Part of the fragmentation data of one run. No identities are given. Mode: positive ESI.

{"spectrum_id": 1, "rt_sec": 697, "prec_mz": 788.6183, "MZ": [591.5342,703.6286,327.2881,339.2901,341.3006,693.6168,665.6141,788.6212,355.3028,703.5925,609.5405,355.3262,412.3549,720.6041,325.2720,184.0731,102.1291,720.6592], "y": [100,74,58,54,48,39,26,23,20,18,18,16,15,14,12,11,11,10]}

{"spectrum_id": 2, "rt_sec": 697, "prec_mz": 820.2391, "MZ": [80.0500,667.6230,685.6180,384.3214,136.1137,665.6155,708.6080,704.6506,735.6407,384.3413,202.1134,524.3471,223.1299,386.3427,91.0536,158.1560], "y": [100,32,30,22,21,20,12,12,9,7,6,5,5,4,4,3]}

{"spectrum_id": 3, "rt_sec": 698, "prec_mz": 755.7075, "MZ": [682.6599,737.6900,456.4145,646.6331,384.3210,664.6408,737.6621,664.6074,401.3540,473.4658,696.5389,355.3067,398.3905,381.3652,645.6462,473.4366,105.0691,401.3377], "y": [100,88,61,59,38,37,28,23,14,14,10,10,8,8,7,6,5,5]}

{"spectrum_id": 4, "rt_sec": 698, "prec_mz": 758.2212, "MZ": [758.2209,281.0521,503.1075,341.0177,429.0888,355.0692,415.0370,221.0847,147.0658,207.0314,326.9662,267.0001,73.0482,295.1041,369.1245,400.9855,299.0597,475.0053], "y": [100,54,31,28,22,17,16,14,9,6,5,4,3,3,1,1,1,1]}

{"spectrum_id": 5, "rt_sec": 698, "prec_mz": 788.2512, "MZ": [591.5353,327.2885,339.2866,788.2514,665.5801,609.5536,341.3040,355.3202,703.6437,693.6420,720.6080,703.6002,618.5740,729.6507,711.6190,618.5143,665.6150,184.0676], "y": [100,52,49,44,19,18,15,13,11,11,10,10,10,10,7,6,5,5]}

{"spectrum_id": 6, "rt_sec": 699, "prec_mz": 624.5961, "MZ": [589.5167,606.5734,624.5994,327.2922,325.2873,606.5947,304.2980,337.2836,588.5762,311.2540,304.3156,149.1369,589.5389,95.0867,335.2328,334.3593,71.0871,74.0985], "y": [100,99,65,47,34,26,21,20,17,12,12,9,6,5,4,4,4,2]}

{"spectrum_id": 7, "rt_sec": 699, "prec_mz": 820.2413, "MZ": [80.0495,667.6159,685.6245,419.2349,735.5820,386.3436,122.1035], "y": [100,66,37,23,23,17,6]}

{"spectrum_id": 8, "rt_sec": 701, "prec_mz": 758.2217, "MZ": [758.2184,281.0511,503.1058,341.0186,429.0913,415.0355,355.0726,221.0850,147.0642,207.0327,267.0001,326.9625,73.0479,295.1016,400.9786,663.5878,667.6046,713.6377], "y": [100,54,27,26,20,14,12,11,6,6,5,4,3,2,2,2,2,2]}

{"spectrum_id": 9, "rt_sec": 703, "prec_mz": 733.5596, "MZ": [666.6038,733.5527,385.3325,401.3575,702.6279,384.3313,670.6349,402.3608,665.6015,579.5285,670.6092,702.5966,355.2972,404.3907,493.3519,402.3462,698.6770,652.5911], "y": [100,51,28,25,25,23,14,13,10,10,10,9,9,8,6,6,6,6]}

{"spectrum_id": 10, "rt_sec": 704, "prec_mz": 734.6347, "MZ": [681.5981,699.5751,579.5421,555.5303,717.6346,717.5707,579.5098,401.3704,678.6152,537.5226,299.2556,718.3270,384.3246,667.6163,401.3389,400.2983,184.0757,717.3602], "y": [100,60,54,51,47,24,24,24,21,18,17,16,15,15,12,12,11,11]}

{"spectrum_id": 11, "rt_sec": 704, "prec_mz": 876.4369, "MZ": [646.6368,864.6260,682.6469,195.0333,864.6666,681.6689,664.6351,577.5242,864.6542,645.6298,163.0773,646.6055,876.4464,338.2664,682.6852,664.6599,645.6495], "y": [100,65,29,16,15,14,13,12,11,10,8,7,6,5,3,3,3]}

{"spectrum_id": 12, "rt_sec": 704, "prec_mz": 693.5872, "MZ": [437.3424,676.5219,664.5818,693.5814,675.6907,514.5250,675.6329,381.3860,233.1550,675.7485,596.5466,409.4026,382.3934,411.4300,151.0603,578.5499,85.0954,560.5220], "y": [100,50,40,39,39,38,26,25,19,15,14,11,11,9,7,7,4,3]}

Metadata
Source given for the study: unidentified soil organisms
MS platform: TripleTOF 5600
Material: soil
Method: positive mode, TripleTOF 5600
Project: Nitrogen deposition soil samples
